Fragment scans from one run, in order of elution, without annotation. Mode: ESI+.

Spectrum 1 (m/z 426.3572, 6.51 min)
426.356 100
144.104 36
367.281 13
265.251 11
121.107 7
247.244 7
135.122 5
157.052 5
149.138 4
151.151 4
309.277 4
111.121 4
139.112 4
95.093 3
162.108 3
424.483 3
145.110 3
269.177 3

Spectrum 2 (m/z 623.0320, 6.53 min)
623.033 100
540.007 95
477.989 32
558.018 30
475.993 18
393.971 18
455.987 16
415.972 13
541.010 12
413.977 11
331.953 10
351.960 10
457.983 5
289.942 5
353.960 5
478.990 4
395.966 4
290.926 4

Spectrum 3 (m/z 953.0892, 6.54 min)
768.502 100
769.496 42
738.416 41
653.366 25
440.248 19
355.196 17
770.502 15
546.358 15
374.248 14
523.323 11
484.315 10
852.493 9
356.197 9
270.147 9
395.262 8
356.224 7
851.483 7
739.406 7

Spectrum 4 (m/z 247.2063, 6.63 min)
107.054 100
135.084 53
163.114 33
136.084 9
164.116 7
108.056 6
121.068 5
124.091 3
201.166 3
177.127 2
148.088 2
149.098 2
108.038 2
188.049 2
109.085 1
125.093 1
147.082 1

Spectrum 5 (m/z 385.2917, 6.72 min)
385.293 100
324.321 13
325.331 8
184.072 6
195.145 6
329.128 5
335.111 5
203.104 5
177.133 5
369.314 5

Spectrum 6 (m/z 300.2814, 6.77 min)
298.347 100
238.253 38
140.148 28
239.262 22
107.089 12
282.285 9
298.312 8
235.174 7
95.093 7
285.037 7
109.107 7
125.125 7
284.294 6
213.185 6
169.162 6
110.065 6
146.123 6
254.295 6

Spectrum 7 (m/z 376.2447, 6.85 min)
376.247 100
264.118 24
316.222 17
204.103 13
136.118 9
164.110 9
143.090 5
182.120 4
123.122 4
317.235 3
184.081 3
102.095 3
341.239 3
191.037 3
327.230 3
229.086 2
235.079 2
137.099 2

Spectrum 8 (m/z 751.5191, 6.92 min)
751.520 100
710.527 5
133.088 4
179.067 3
204.087 3
355.221 3
161.132 3
236.151 3
388.896 3
184.072 2
284.348 2
645.285 2
231.106 2
622.992 2
261.032 2
138.057 2
105.075 2
271.239 2

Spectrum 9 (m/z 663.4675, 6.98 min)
663.463 100
622.031 14
284.335 5
184.072 5
152.116 4
540.001 4
334.274 4
358.079 4
131.088 4
262.182 4
173.122 3
432.041 3
615.163 3
430.170 3
146.989 3
221.085 3
286.343 3
184.173 3

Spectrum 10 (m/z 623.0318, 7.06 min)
623.032 100
540.007 92
477.989 37
558.017 32
475.994 21
393.970 20
455.987 19
413.976 15
415.970 13
541.009 11
331.952 11
289.944 6
351.959 6
559.022 5
457.982 5
373.962 5
329.958 5
333.952 5

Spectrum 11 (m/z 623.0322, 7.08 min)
540.006 100
623.032 88
477.989 37
558.017 35
475.993 23
393.970 21
455.987 21
413.977 14
541.010 14
415.973 14
331.953 12
351.960 8
457.983 6
289.943 6
373.965 5
353.954 5
125.995 5
287.948 5

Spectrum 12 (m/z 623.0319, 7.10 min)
540.006 100
623.033 91
477.989 43
558.016 36
393.970 26
475.993 24
455.988 20
415.973 16
413.976 16
331.954 14
541.011 13
351.960 11
289.942 9
457.983 8
353.953 6
559.019 6
125.996 6
478.986 5

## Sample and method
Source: Trachymyrmex septentrionalis
Acquired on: impact
Study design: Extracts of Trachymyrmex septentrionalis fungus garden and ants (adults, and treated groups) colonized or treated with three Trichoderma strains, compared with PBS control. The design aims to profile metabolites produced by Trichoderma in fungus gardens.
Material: ant
Treatment: Trichoderma sp. JKS1879
Extract: dichloromethane-methanol 2:1
Title: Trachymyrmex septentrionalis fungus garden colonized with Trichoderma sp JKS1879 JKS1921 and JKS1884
